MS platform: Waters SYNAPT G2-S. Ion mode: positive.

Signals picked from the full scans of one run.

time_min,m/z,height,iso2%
8.70,566.329,2.4e3,-
8.70,269.209,1.6e3,-
8.70,671.424,1.0e3,-
8.70,243.118,3.5e2,-
8.70,317.210,3.1e2,-
8.70,101.509,1.9e2,-
8.78,277.214,1.6e3,-
8.78,279.193,9.5e2,-
8.78,537.311,8.3e2,-
8.78,508.387,6.6e2,-
8.78,815.482,5.3e2,-
8.78,165.992,5.1e2,-
8.78,293.208,4.6e2,-
8.78,109.076,3.0e2,-
8.78,293.170,2.2e2,-
8.84,669.386,1.0e3,-
8.84,700.447,1.0e3,-
8.84,126.961,6.9e2,-
8.84,311.127,4.6e2,-
8.84,133.976,3.4e2,-
8.92,485.289,1.9e3,-
8.92,336.131,7.6e2,-
8.92,349.235,5.5e2,-
8.92,174.091,4.2e2,-
8.92,243.884,3.7e2,-
8.92,165.103,2.7e2,-
8.92,229.156,2.4e2,-
8.98,283.225,1.9e3,-
8.98,227.202,5.9e2,-
8.98,143.960,5.6e2,-
8.98,132.056,3.1e2,-
8.98,299.185,2.8e2,-
9.06,291.230,1.3e3,-
9.06,327.251,1.2e3,-
9.06,536.165,4.7e2,-
9.06,386.182,2.9e2,-
9.06,306.895,2.5e2,-
9.11,550.433,1.7e3,-
9.11,321.241,7.0e2,-
9.11,181.073,3.3e2,-
9.17,363.251,2.4e3,-
9.17,311.219,1.1e3,-
9.17,399.213,9.6e2,-
9.17,310.203,8.8e2,-
9.17,383.184,6.7e2,-
9.17,111.092,2.5e2,-
9.25,305.244,1.2e3,-
9.31,533.342,1.5e3,-
9.31,487.360,1.5e3,-
9.31,531.386,8.1e2,-
9.31,579.349,7.6e2,-
9.31,489.315,7.3e2,-
9.31,242.849,5.1e2,-
9.31,677.488,4.9e2,-
9.31,284.331,2.6e2,-
9.39,385.293,2.5e3,-
9.39,429.318,1.4e3,-
9.39,622.470,8.2e2,-
9.39,283.263,5.3e2,-
9.39,407.276,5.1e2,-
9.39,547.361,4.1e2,-
9.45,114.067,1.3e3,-
9.45,233.079,8.6e2,-
9.45,239.089,6.6e2,-
9.45,258.820,4.4e2,-
9.45,497.395,3.6e2,-
9.45,216.129,3.5e2,-
9.45,346.789,3.2e2,-
9.45,279.157,3.0e2,-
9.45,236.998,2.4e2,-
9.45,493.225,1.9e2,-
9.45,287.100,1.9e2,-
9.53,373.233,2.2e3,-
9.53,216.837,9.5e2,-
9.53,389.208,8.3e2,-
9.53,138.055,5.3e2,-
9.53,664.514,5.1e2,-
9.53,351.250,4.9e2,-
9.53,177.114,4.7e2,-
9.53,258.822,4.0e2,-
9.53,107.061,4.0e2,-
9.53,557.093,3.6e2,-
9.53,365.105,3.5e2,-
9.53,164.082,2.7e2,-
9.53,153.066,2.7e2,-
9.53,333.334,2.5e2,-
9.59,184.889,2.9e3,-
9.59,371.256,2.3e3,-
9.59,187.127,1.2e3,-
9.59,339.251,8.3e2,-
9.59,224.030,8.3e2,-
9.59,185.116,7.5e2,-
9.59,241.178,6.0e2,-
9.59,132.077,5.4e2,-
9.59,136.049,5.0e2,-
9.59,398.241,4.9e2,-
9.59,160.097,4.6e2,-
9.59,185.889,4.3e2,-
9.59,524.822,3.9e2,-
9.59,382.316,3.9e2,-
